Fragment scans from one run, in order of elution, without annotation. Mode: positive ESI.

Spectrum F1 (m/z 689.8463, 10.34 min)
m/z        intensidad
=====================
263.1206   1.000
686.4513   0.918
313.2854   0.635
226.9529   0.623
580.8520   0.600
600.3238   0.600
126.1248   0.565
430.9064   0.553
158.9634   0.529
423.2752   0.529
320.1834   0.517
474.8901   0.517
161.1296   0.494
216.9313   0.482
373.2323   0.482
404.1858   0.482
687.4752   0.470
337.8413   0.459
687.9240   0.459
484.8672   0.447
641.4192   0.447
672.7438   0.435
246.9113   0.423
532.2380   0.423
687.4308   0.400
556.8585   0.376
416.8721   0.365

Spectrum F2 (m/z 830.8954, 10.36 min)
m/z        intensidad
=====================
762.5120   1.000
763.5127   0.489
202.9928   0.152
764.5195   0.118
744.5057   0.097
163.1536   0.090
378.8920   0.083
750.9802   0.079
160.9818   0.077
579.9401   0.076
556.8560   0.074
760.8216   0.074
604.4656   0.071
782.4749   0.071
794.5002   0.069
560.8704   0.068
738.2859   0.066
762.2822   0.066
829.0286   0.066
154.9635   0.064
564.5159   0.064
828.7536   0.064
156.9863   0.063
182.9601   0.063
202.9531   0.063
227.9517   0.063
606.5132   0.063
588.4476   0.061
430.9166   0.060
667.4630   0.060
230.9929   0.058
409.1887   0.058
431.2615   0.058
549.2310   0.058
551.2566   0.058
687.8809   0.058

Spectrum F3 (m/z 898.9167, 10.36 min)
m/z        intensidad
=====================
762.5092   1.000
763.5095   0.361
226.9476   0.262
764.5123   0.220
520.2526   0.143
460.2269   0.115
765.5158   0.107
586.4703   0.105
392.3680   0.103
489.2047   0.103
830.4942   0.103
216.9162   0.097
538.2535   0.097
768.5191   0.097
422.3293   0.095
221.0058   0.093
417.3757   0.093
294.9860   0.091
493.5889   0.087
744.4838   0.087
853.4570   0.087
761.4584   0.085
886.5353   0.085
158.9633   0.081
494.9470   0.081
610.9434   0.081
880.6002   0.081
246.0330   0.079
389.1349   0.079
508.5717   0.079
567.8852   0.079
831.5039   0.079
362.9288   0.077
393.2829   0.077
430.9200   0.077
606.2703   0.077

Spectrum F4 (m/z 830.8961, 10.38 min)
m/z        intensidad
=====================
762.5098   1.000
763.5153   0.609
764.5107   0.218
603.4555   0.145
226.9564   0.123
762.6045   0.123
744.5218   0.117
694.4611   0.073
485.3611   0.072
694.8807   0.070
158.9594   0.068
365.1531   0.067
700.1514   0.067
437.1820   0.065
155.9608   0.064
220.9347   0.064
489.5257   0.064
353.2557   0.062
545.1673   0.062
746.5045   0.061
160.9827   0.059
288.9106   0.059
683.1970   0.059
466.5357   0.058
494.2696   0.056
703.4957   0.056
765.5447   0.055
814.4677   0.055
184.0651   0.053
230.9867   0.053
469.0835   0.053
606.5101   0.053
693.8792   0.053
706.7428   0.053
828.6959   0.053
694.8346   0.043

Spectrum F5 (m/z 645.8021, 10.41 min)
m/z        intensidad
=====================
226.9522   1.000
442.8640   0.912
643.3798   0.899
642.5228   0.862
306.8932   0.787
391.3430   0.762
444.8992   0.687
634.9223   0.687
537.2741   0.675
627.8976   0.662
523.2539   0.637
441.9035   0.575
644.1002   0.575
200.9536   0.550
430.9085   0.537
643.2723   0.537
135.0473   0.525
611.4291   0.525
507.1379   0.512
534.0735   0.512
156.9835   0.500
263.2293   0.500
321.1512   0.500
389.2478   0.500
492.1257   0.500
566.7276   0.500
604.8002   0.500
614.3995   0.500
614.6214   0.500
634.7769   0.500
158.9619   0.487
362.9244   0.487
509.2305   0.487
643.5802   0.487
252.8769   0.462
371.1646   0.462

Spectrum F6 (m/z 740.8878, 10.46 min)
m/z        intensidad
=====================
564.4956   1.000
565.4969   0.438
226.9491   0.162
566.4994   0.083
362.9317   0.073
606.5045   0.045
607.5034   0.042
678.5308   0.042
627.9807   0.038
469.9207   0.037
134.1122   0.036
351.9838   0.036
235.1350   0.034
567.5126   0.034
740.8795   0.033
413.2579   0.033
438.2000   0.033
546.4791   0.033
495.6929   0.032
661.4921   0.032
430.9139   0.032
673.8646   0.031
738.3633   0.031
132.0007   0.030
465.2208   0.030
500.2885   0.030
695.2606   0.030
434.9115   0.029
436.7600   0.029
523.3253   0.029
538.1400   0.029
608.7722   0.029
726.5433   0.029
734.7183   0.029
738.2338   0.029
378.9172   0.028

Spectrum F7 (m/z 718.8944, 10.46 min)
m/z        intensidad
=====================
542.5119   1.000
524.5027   0.692
256.2615   0.363
543.5183   0.325
238.2505   0.263
525.5060   0.237
270.2778   0.102
544.5146   0.090
286.2747   0.080
716.7884   0.074
506.4858   0.063
257.2610   0.055
700.5313   0.053
252.2661   0.052
237.1346   0.047
301.2404   0.047
525.5934   0.046
152.1520   0.045
128.1025   0.042
242.9176   0.042
97.0974    0.041
526.4926   0.041
545.5273   0.041
270.3033   0.039
272.2594   0.039
576.5067   0.039
226.2459   0.038
254.2449   0.038
240.2625   0.037
280.2495   0.037
158.9604   0.037
432.2847   0.036
527.5076   0.036
294.9367   0.034
163.1469   0.033
253.2941   0.033

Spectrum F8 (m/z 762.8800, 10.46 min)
m/z        intensidad
=====================
226.9505   1.000
523.6075   0.768
509.2554   0.707
158.9636   0.697
318.2295   0.667
586.4829   0.636
745.5053   0.566
522.5943   0.546
200.9445   0.535
702.4806   0.525
313.2656   0.515
265.9537   0.505
495.2854   0.505
160.9785   0.485
522.2710   0.485
435.1357   0.475
500.1239   0.455
630.4762   0.444
371.1721   0.434
497.1692   0.434
373.9912   0.414
330.2169   0.404
497.3688   0.404
744.4830   0.404
506.3416   0.394
628.8685   0.394
202.9918   0.384
423.8784   0.384
625.7637   0.384
760.8562   0.384
183.0992   0.374
316.2060   0.374
422.8876   0.374
488.7622   0.374
298.9276   0.364
220.9987   0.354

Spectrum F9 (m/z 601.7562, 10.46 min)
m/z        intensidad
=====================
226.9549   1.000
430.9108   0.873
532.3674   0.500
267.0484   0.429
362.9232   0.405
555.0209   0.405
489.2286   0.389
155.0668   0.381
185.1403   0.381
366.9102   0.381
219.1687   0.373
200.9530   0.365
599.3889   0.365
465.2066   0.349
599.4934   0.341
263.8584   0.333
188.9090   0.325
345.0636   0.325
99.8676    0.317
468.8918   0.317
263.1215   0.309
469.2107   0.309
158.9787   0.301
185.1078   0.301
598.3834   0.301
294.9367   0.286
371.1606   0.286
131.0970   0.278
227.9505   0.278

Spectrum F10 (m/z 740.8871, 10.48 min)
m/z        intensidad
=====================
564.4978   1.000
565.4935   0.602
226.9544   0.213
566.5164   0.185
158.9643   0.155
738.5293   0.147
737.4871   0.131
634.8671   0.117
294.9341   0.109
128.9533   0.103
147.1167   0.103
251.1901   0.099
707.9799   0.099
443.9302   0.097
540.8821   0.097
608.8796   0.097
316.1538   0.095
500.7885   0.095
310.9394   0.091
661.5169   0.091
254.8520   0.089
470.9246   0.089
603.2939   0.089
579.9340   0.087
235.1278   0.085
530.8458   0.085
711.1017   0.083
388.8436   0.079
523.5908   0.079
581.4855   0.079
635.3786   0.079
200.9492   0.078
263.1163   0.078
472.9021   0.078
473.9000   0.078
565.5676   0.078

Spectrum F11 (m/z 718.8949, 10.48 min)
m/z        intensidad
=====================
542.5123   1.000
524.5013   0.445
543.5172   0.365
525.5065   0.338
256.2628   0.316
286.2703   0.310
238.2537   0.273
226.9473   0.234
544.5165   0.194
252.2732   0.181
716.8304   0.168
270.2778   0.144
226.2510   0.136
507.4961   0.136
700.5375   0.120
271.2808   0.105
300.0510   0.101
287.2755   0.099
239.2556   0.097
288.2949   0.095
143.8505   0.093
526.5098   0.093
619.3809   0.093
158.9591   0.092
506.4880   0.092
205.0158   0.086
313.2030   0.086
701.5251   0.086
517.1365   0.084
269.2810   0.082
717.3841   0.082
393.1676   0.078
716.6470   0.078
399.8873   0.075
135.1168   0.073
237.1384   0.073

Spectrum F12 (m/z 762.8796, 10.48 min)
m/z        intensidad
=====================
226.9523   1.000
362.9176   0.808
509.2711   0.683
497.3173   0.644
247.2167   0.606
744.5094   0.596
220.9418   0.577
166.8670   0.548
586.4737   0.548
117.0923   0.510
380.2402   0.491
510.2847   0.481
188.9751   0.471
234.9984   0.471
734.8174   0.471
624.8151   0.461
175.1379   0.452
329.2170   0.452
760.6409   0.443
760.8510   0.443
443.8254   0.423
675.8876   0.423
693.4850   0.423
216.9216   0.404
635.5140   0.404
524.6111   0.394
495.2513   0.385
628.8687   0.385
638.5624   0.385
745.5303   0.385
272.9668   0.375
403.1607   0.375
406.6600   0.375
494.8264   0.375
624.8673   0.375
759.8597   0.375

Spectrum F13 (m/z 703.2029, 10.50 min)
m/z        intensidad
=====================
430.9133   1.000
226.9501   0.783
362.9277   0.264
498.9033   0.254
158.9638   0.240
566.8870   0.229
294.9339   0.193
499.9138   0.140
701.4022   0.114
495.5801   0.105
156.9912   0.102
210.1101   0.102
298.8705   0.089
465.2259   0.089
599.4013   0.089
431.9235   0.086
665.4286   0.086
466.5312   0.084
363.9247   0.079
294.8526   0.077
645.3897   0.075
430.9722   0.074
433.2967   0.074
494.5529   0.074
430.6500   0.072
640.4354   0.072
396.7866   0.070
528.4786   0.070
700.6808   0.070
617.3929   0.068
699.7673   0.068
432.8454   0.067
669.9788   0.067
700.5254   0.067
431.0289   0.065
449.4273   0.065

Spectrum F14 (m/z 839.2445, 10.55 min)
m/z        intensidad
=====================
226.9501   1.000
566.8859   0.467
362.9295   0.415
702.8651   0.413
430.9114   0.406
498.9040   0.269
634.8679   0.220
837.5701   0.152
770.8526   0.120
369.8748   0.115
431.9114   0.115
654.7790   0.115
704.8663   0.113
66.9655    0.107
776.5698   0.102
133.9974   0.093
413.1944   0.091
237.2242   0.083
727.0765   0.083
471.2400   0.081
565.9464   0.081
649.1650   0.081
198.9868   0.080
270.9751   0.080
509.5763   0.080
573.8408   0.080
636.8866   0.080
344.8909   0.078
468.7855   0.078
568.8961   0.078
635.8973   0.078
320.8643   0.076
572.0072   0.076
702.4741   0.076
750.0847   0.076
227.9512   0.074

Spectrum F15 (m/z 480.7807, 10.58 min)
m/z        intensidad
=====================
479.2563   1.000
372.0898   0.928
226.9471   0.871
304.1178   0.843
477.3279   0.786
478.3217   0.743
158.9816   0.729
464.5514   0.714
450.7519   0.686
252.8800   0.643
431.8267   0.643
235.1264   0.628
391.2642   0.628
409.3366   0.628
125.1340   0.614
172.1045   0.614
204.0426   0.600
221.9439   0.600
478.3911   0.600
200.1730   0.585
256.2993   0.585
348.1836   0.585
441.1383   0.585
298.8527   0.571
445.7767   0.571
477.7715   0.543
285.3059   0.528
421.2372   0.528
443.4188   0.528

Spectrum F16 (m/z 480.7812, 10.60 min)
m/z        intensidad
=====================
400.2180   1.000
413.2635   0.941
477.7938   0.735
415.2397   0.677
433.2632   0.677
444.8199   0.647
285.3029   0.617
257.2625   0.603
268.9516   0.603
312.3517   0.603
185.1708   0.588
214.1642   0.588
282.1190   0.588
206.8892   0.559
355.7430   0.559
232.9169   0.544
240.2650   0.544
144.1395   0.529
415.0046   0.529
478.2680   0.529
308.2614   0.515
464.5134   0.515
226.9449   0.485
256.2613   0.485
441.2952   0.485
439.2828   0.456
477.2402   0.427

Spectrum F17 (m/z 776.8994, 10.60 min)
m/z        intensidad
=====================
362.9236   1.000
221.0031   0.925
226.9476   0.817
774.8770   0.688
522.6020   0.656
759.5070   0.602
383.2690   0.548
551.4781   0.548
291.1943   0.527
300.1064   0.516
494.2639   0.516
216.9101   0.506
714.5201   0.506
773.4850   0.495
490.0802   0.484
738.4989   0.484
563.4833   0.473
719.5478   0.462
460.2818   0.452
708.7803   0.452
740.5032   0.452
774.6918   0.452
472.8987   0.441
507.1368   0.441
706.9750   0.441
716.5300   0.441
525.3137   0.430
773.3577   0.430
449.7433   0.419
508.0776   0.419
132.9837   0.409
548.8572   0.409
642.4707   0.409
466.5526   0.398
488.3022   0.398
759.5698   0.398

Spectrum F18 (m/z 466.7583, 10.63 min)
m/z        intensidad
=====================
242.2766   1.000
352.7885   0.450
129.9868   0.359
419.9241   0.359
226.9493   0.351
333.2953   0.351
374.6820   0.351
465.2173   0.351
223.0396   0.344
463.7893   0.344
214.2518   0.336
463.0269   0.336
215.0534   0.328
464.3594   0.328
423.1555   0.321
296.3236   0.313
143.1595   0.305
405.3538   0.305
134.0921   0.298
164.8813   0.298
198.8581   0.298
423.4912   0.298
230.9081   0.290
332.1956   0.275
464.3014   0.252
402.4889   0.244
466.7627   0.183

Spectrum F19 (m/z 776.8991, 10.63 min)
m/z        intensidad
=====================
158.9652   1.000
226.9491   0.941
758.5128   0.554
371.1585   0.500
716.5008   0.500
430.9102   0.440
362.9199   0.407
159.0020   0.367
774.5042   0.367
157.0211   0.340
759.5303   0.340
552.4810   0.333
348.2809   0.327
774.5707   0.320
302.2096   0.313
760.8762   0.307
456.9798   0.300
551.3078   0.300
320.2429   0.293
336.9378   0.287
104.9886   0.273
432.9240   0.273
524.5847   0.273
200.9503   0.267
318.8667   0.267
510.8446   0.267
494.5549   0.260
770.8649   0.260
510.1073   0.253
644.3033   0.253
232.9201   0.247
252.8679   0.247
303.1234   0.233
378.8958   0.233
387.9894   0.233
606.4024   0.233

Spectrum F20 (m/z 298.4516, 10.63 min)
m/z        intensidad
=====================
184.8900   1.000
252.8735   0.927
252.9027   0.800
226.9493   0.764
278.8868   0.746
208.9638   0.727
227.9502   0.691
265.2480   0.673
253.8814   0.655

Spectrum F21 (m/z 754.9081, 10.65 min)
m/z        intensidad
=====================
578.5110   1.000
711.3841   0.253
579.5134   0.240
580.5170   0.210
362.9196   0.151
226.9545   0.107
560.4998   0.096
710.3933   0.091
299.9138   0.086
181.0114   0.082
430.9090   0.081
362.7656   0.079
268.9617   0.074
514.9814   0.072
669.2993   0.072
138.8242   0.070
284.8161   0.070
320.2504   0.070
634.8571   0.070
158.9606   0.069
183.9788   0.067
736.5297   0.067
227.9576   0.065
378.8958   0.065
489.7680   0.065
310.3123   0.064
441.1309   0.064
162.9986   0.062
229.1940   0.062
708.5237   0.062
516.8208   0.060
633.5205   0.059
655.3047   0.059
751.5199   0.059
683.4277   0.055
713.3848   0.054

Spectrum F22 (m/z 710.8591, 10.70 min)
m/z        intensidad
=====================
534.4860   1.000
535.4877   0.416
226.9514   0.220
442.8832   0.182
573.5113   0.164
678.3499   0.164
707.4999   0.164
280.8514   0.158
708.5073   0.158
511.3804   0.146
199.0213   0.143
216.8991   0.143
321.2346   0.143
595.8569   0.143
320.8817   0.140
679.4801   0.137
563.0933   0.134
573.1714   0.128
263.2530   0.125
362.9218   0.125
453.4235   0.125
472.9160   0.125
536.5015   0.125
707.4324   0.125
158.9624   0.116
202.0815   0.116
708.0042   0.116
707.6125   0.113
352.8342   0.110
552.0195   0.110
562.5835   0.110
238.9076   0.107
319.2727   0.107
417.9256   0.107
494.4966   0.107
639.4656   0.107

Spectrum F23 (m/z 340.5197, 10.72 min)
m/z        intensidad
=====================
270.3115   1.000
338.3343   0.914
297.1673   0.568
240.2317   0.555
337.1100   0.555
88.0754    0.543
212.8506   0.543
320.7709   0.481
337.3438   0.481
301.8539   0.469
182.8958   0.444

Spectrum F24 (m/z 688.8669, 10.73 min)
m/z        intensidad
=====================
512.5042   1.000
256.2610   0.600
494.4931   0.488
513.5047   0.188
216.9194   0.168
685.4337   0.168
670.5269   0.135
495.4909   0.119
238.2522   0.117
239.2335   0.115
476.4753   0.110
432.3040   0.093
513.5653   0.093
685.5614   0.088
583.5161   0.086
158.9647   0.084
169.1604   0.084
226.9494   0.082
512.4026   0.082
573.3614   0.082
620.4135   0.082
95.0832    0.080
264.9342   0.080
418.9305   0.080
514.5172   0.080
687.3599   0.080
294.9385   0.079
375.2413   0.079
480.5346   0.077
449.8373   0.075
672.5214   0.075
274.2675   0.073
685.9835   0.071
352.8000   0.069
263.1204   0.068
427.3050   0.068

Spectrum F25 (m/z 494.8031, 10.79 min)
m/z        intensidad
=====================
226.9499   1.000
492.5474   0.220
362.9229   0.186
430.9197   0.165
158.9610   0.132
242.2833   0.131
271.3182   0.090
288.9195   0.085
401.7365   0.076
270.3111   0.070
144.1492   0.068
254.2811   0.064
471.4525   0.063
90.9755    0.061
257.2436   0.058
227.9606   0.057
392.9987   0.057
490.3979   0.056
190.8978   0.054
252.8730   0.054
385.2391   0.054
281.2043   0.053
226.8085   0.051
379.8336   0.051
481.7865   0.051
493.2308   0.051
327.9409   0.050
339.3857   0.050
78.9048    0.049
390.8204   0.049
426.8021   0.049
53.9108    0.048
152.1085   0.048
491.4648   0.048

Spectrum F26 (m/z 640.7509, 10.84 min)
m/z        intensidad
=====================
226.9498   1.000
283.2617   0.698
569.3274   0.687
158.9619   0.635
606.4073   0.573
573.5079   0.541
637.7917   0.541
638.9609   0.541
508.1347   0.521
638.5013   0.510
405.9189   0.489
506.1514   0.489
325.2907   0.479
531.5301   0.479
430.9144   0.469
284.2623   0.458
359.7514   0.458
588.2495   0.458
301.2246   0.448
341.2320   0.427
371.1631   0.427
240.9010   0.416
472.8965   0.416
525.8251   0.406
573.2891   0.406
326.0268   0.396
560.4933   0.396
575.1104   0.396
601.6199   0.396
174.1522   0.385
242.9280   0.385
450.7191   0.385
451.1585   0.385
579.4177   0.385
638.6793   0.385
349.1541   0.375

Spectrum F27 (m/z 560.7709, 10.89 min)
m/z        intensidad
=====================
558.5624   1.000
558.4223   0.248
226.9539   0.241
557.4474   0.194
192.0764   0.178
218.8902   0.175
529.7385   0.175
191.1757   0.171
525.8712   0.171
179.0440   0.165
268.2999   0.162
222.9596   0.159
526.3322   0.159
558.3150   0.159
522.4001   0.156
218.9196   0.149
358.1722   0.149
148.9838   0.146
457.3377   0.143
185.8893   0.140
315.2355   0.140
320.8741   0.140
428.9221   0.140
473.2649   0.140
307.3125   0.133
330.8482   0.133
492.8866   0.133
351.1352   0.130
252.2768   0.127
499.3172   0.127
532.3521   0.127
515.3206   0.124
189.1234   0.121
425.1317   0.121
493.1227   0.121
498.9171   0.121

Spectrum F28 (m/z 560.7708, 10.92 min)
m/z        intensidad
=====================
558.5544   1.000
330.8442   0.213
559.2408   0.213
227.1891   0.190
435.9431   0.190
525.3414   0.190
166.1560   0.182
425.2865   0.182
473.2556   0.182
355.1805   0.178
464.9812   0.178
558.4498   0.178
226.9537   0.174
303.2342   0.174
515.6949   0.174
319.1900   0.171
391.0485   0.171
223.2059   0.167
286.7231   0.167
529.3303   0.163
263.1214   0.159
353.9105   0.159
520.2914   0.159
309.1321   0.155
420.8801   0.155
559.1393   0.155
264.1182   0.151
427.3118   0.151
524.8627   0.151
493.1290   0.147
421.2298   0.143
425.8776   0.143
489.8867   0.143
497.0915   0.143
386.1886   0.140
427.1514   0.140

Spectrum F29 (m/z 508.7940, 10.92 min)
m/z        intensidad
=====================
226.9511   1.000
306.8972   0.617
502.3623   0.492
507.2308   0.445
254.1382   0.430
271.3228   0.430
240.9102   0.422
144.1396   0.398
253.1084   0.390
506.5565   0.390
499.3477   0.383
409.1603   0.375
276.1125   0.359
436.4875   0.344
442.2849   0.344
226.9912   0.336
252.8773   0.336
200.9539   0.305
371.1670   0.305
439.1668   0.297
454.9488   0.289
476.2948   0.289
363.1369   0.281
410.3404   0.281
441.2959   0.281
489.8030   0.281
327.3465   0.273
408.7820   0.273
474.3123   0.273
497.7127   0.273
256.2549   0.266
492.5620   0.258
284.2956   0.242

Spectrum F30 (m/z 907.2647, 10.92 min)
m/z        intensidad
=====================
226.9481   1.000
362.9228   0.397
770.8567   0.338
634.8723   0.235
903.5740   0.220
904.5634   0.212
430.9130   0.205
702.8597   0.171
566.8867   0.165
432.9157   0.132
533.2700   0.132
259.3028   0.126
549.2026   0.120
329.2392   0.113
500.9006   0.113
299.1973   0.111
456.8332   0.109
625.3036   0.107
452.8716   0.105
638.2719   0.103
242.9311   0.098
452.8166   0.098
535.8692   0.096
627.2855   0.096
635.8562   0.096
723.1662   0.096
797.8796   0.094
363.9283   0.092
537.2196   0.092
592.8138   0.092
634.8130   0.092
841.6971   0.092
158.9668   0.090
311.2979   0.090
561.5214   0.090
889.2058   0.090

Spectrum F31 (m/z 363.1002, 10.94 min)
m/z        intensidad
=====================
226.9508   1.000
158.9630   0.603
361.2366   0.077
361.1436   0.060
125.1051   0.054
139.0327   0.053
124.0347   0.052
360.2302   0.052
90.9781    0.050
361.0955   0.048
303.1471   0.046
305.1508   0.046
182.9005   0.045
286.3084   0.045
178.9849   0.043
292.9896   0.043
320.8660   0.043
155.9630   0.042
289.3160   0.042
322.9688   0.039
90.9952    0.038
141.0128   0.038
228.9621   0.038
159.9667   0.037
224.9271   0.036
227.9559   0.034

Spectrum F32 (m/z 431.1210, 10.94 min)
m/z        intensidad
=====================
226.9492   1.000
158.9635   0.176
294.9474   0.132
428.7309   0.108
429.3151   0.108
312.3022   0.088
429.1827   0.080
397.7535   0.078
90.9762    0.074
429.2300   0.069
199.0261   0.066
227.9537   0.066
428.3161   0.064
228.9466   0.063
184.8902   0.061
227.0418   0.056
293.9917   0.056
327.9510   0.056
390.3753   0.056
182.8897   0.055
186.8857   0.055
362.9206   0.050
320.8627   0.049

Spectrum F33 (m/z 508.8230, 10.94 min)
m/z        intensidad
=====================
256.2620   1.000
226.9468   0.987
306.8897   0.883
200.9522   0.870
254.1568   0.727
256.2929   0.623
284.2953   0.623
228.9526   0.610
507.3140   0.610
507.2388   0.584
506.5598   0.571
447.2610   0.558
171.1947   0.545
284.3288   0.545
419.2875   0.545
184.8837   0.532
238.0247   0.532
453.8199   0.532
506.2921   0.532
463.7713   0.519
93.9512    0.506
378.7634   0.506
465.5212   0.506
505.3718   0.506
395.2218   0.493
438.2361   0.493
371.1596   0.480
438.7803   0.480
466.5264   0.480
246.0855   0.468
192.8985   0.454
441.2894   0.415
506.5288   0.351

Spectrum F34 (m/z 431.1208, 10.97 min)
m/z        intensidad
=====================
226.9492   1.000
158.9615   0.332
184.8908   0.146
429.3149   0.112
227.9537   0.111
362.9211   0.089
365.0202   0.079
429.2440   0.079
153.0671   0.078
347.2865   0.071
391.0014   0.070
94.9802    0.066
228.9531   0.066
294.9348   0.066
320.8687   0.065
397.7384   0.065
321.8654   0.060
295.9436   0.059
357.2123   0.059
428.3131   0.057
252.8671   0.052

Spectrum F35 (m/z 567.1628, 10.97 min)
m/z        intensidad
=====================
226.9497   1.000
362.9246   0.662
158.9635   0.444
294.9341   0.293
430.9137   0.216
564.5083   0.130
260.2457   0.116
319.1617   0.114
430.9750   0.108
494.5928   0.108
534.3417   0.102
203.1771   0.096
129.9474   0.094
480.2155   0.094
365.9331   0.090
525.3096   0.088
564.1737   0.088
532.3424   0.083
562.8465   0.083
565.6075   0.083
492.2503   0.081
564.3580   0.081
320.3180   0.079
363.9300   0.079
431.9063   0.079
132.8233   0.077
313.2671   0.077
357.8669   0.077
362.9715   0.077
229.1217   0.075
231.9313   0.075
495.5668   0.075
267.1960   0.073
496.3644   0.073
426.2186   0.071
431.1829   0.071

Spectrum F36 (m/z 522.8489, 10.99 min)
m/z        intensidad
=====================
270.3119   1.000
264.2665   0.970
520.5844   0.915
320.8664   0.677
184.8897   0.567
388.8509   0.567
271.3195   0.470

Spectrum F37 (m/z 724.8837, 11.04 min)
m/z        intensidad
=====================
685.4307   1.000
548.5027   0.855
721.4763   0.307
549.5011   0.295
226.9474   0.280
252.8750   0.280
550.5045   0.280
686.4361   0.211
722.4916   0.193
524.8251   0.178
590.5037   0.172
352.9071   0.163
498.9241   0.160
686.5173   0.160
615.0254   0.151
540.8909   0.136
450.8192   0.133
184.8835   0.130
362.9261   0.130
320.8842   0.127
640.4487   0.127
157.0781   0.120
495.0871   0.120
659.6088   0.117
263.1161   0.114
280.8766   0.114
387.2989   0.114
107.9674   0.111
592.8212   0.111
165.1210   0.108
238.1258   0.108
720.8290   0.108
181.9409   0.105
554.4409   0.105
723.3410   0.105
546.0576   0.096

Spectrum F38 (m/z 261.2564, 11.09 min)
m/z        intensidad
=====================
188.9810   1.000
180.9847   0.968
259.2831   0.952
259.1164   0.694
180.9431   0.661
259.1668   0.613
258.7534   0.581
259.0175   0.581

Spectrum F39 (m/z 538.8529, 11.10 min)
m/z        intensidad
=====================
536.5749   1.000
444.3721   0.349
445.3774   0.244
200.9514   0.229
536.4349   0.223
520.5058   0.190
190.1685   0.182
267.2232   0.174
145.0968   0.163
500.2649   0.163
284.2921   0.122
159.1126   0.120
457.3764   0.120
105.0768   0.110
521.5063   0.110
471.7960   0.107
173.1258   0.105
183.1221   0.105
161.0018   0.103
256.2692   0.103
492.7853   0.103
537.3098   0.099
339.3868   0.097
155.1036   0.095
193.0992   0.095
197.1317   0.095
268.2227   0.095
520.5782   0.095
213.1593   0.093
252.1925   0.093
253.2680   0.093
394.7135   0.093
181.1037   0.091
226.9472   0.091
248.8731   0.091
255.2097   0.091

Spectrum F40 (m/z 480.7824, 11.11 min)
m/z        intensidad
=====================
442.3158   1.000
478.5286   0.966
434.3332   0.747
158.9656   0.598
477.3292   0.598
445.2740   0.575
229.2673   0.552
149.0285   0.529
441.3031   0.529
242.9228   0.506
360.1333   0.506
362.9292   0.506
471.1848   0.506
237.1122   0.494
411.1031   0.494
226.9464   0.483
258.2763   0.483
330.1794   0.483
477.3727   0.483
406.2722   0.471
293.9590   0.460
420.4711   0.460
478.2730   0.460
420.3161   0.448
411.0386   0.437
413.1956   0.437
478.4843   0.437
282.3174   0.425
333.0564   0.425
477.4770   0.425
478.3122   0.425
233.0761   0.414
375.0563   0.414
442.2143   0.414
479.2583   0.414
243.9380   0.402

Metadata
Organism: Cyanobacteria
Mass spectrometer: maXis
Preparation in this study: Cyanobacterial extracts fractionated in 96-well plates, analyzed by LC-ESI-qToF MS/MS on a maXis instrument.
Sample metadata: method: LC-ESI-qToF MS/MS, maXis
Dataset: Cyanobacteria
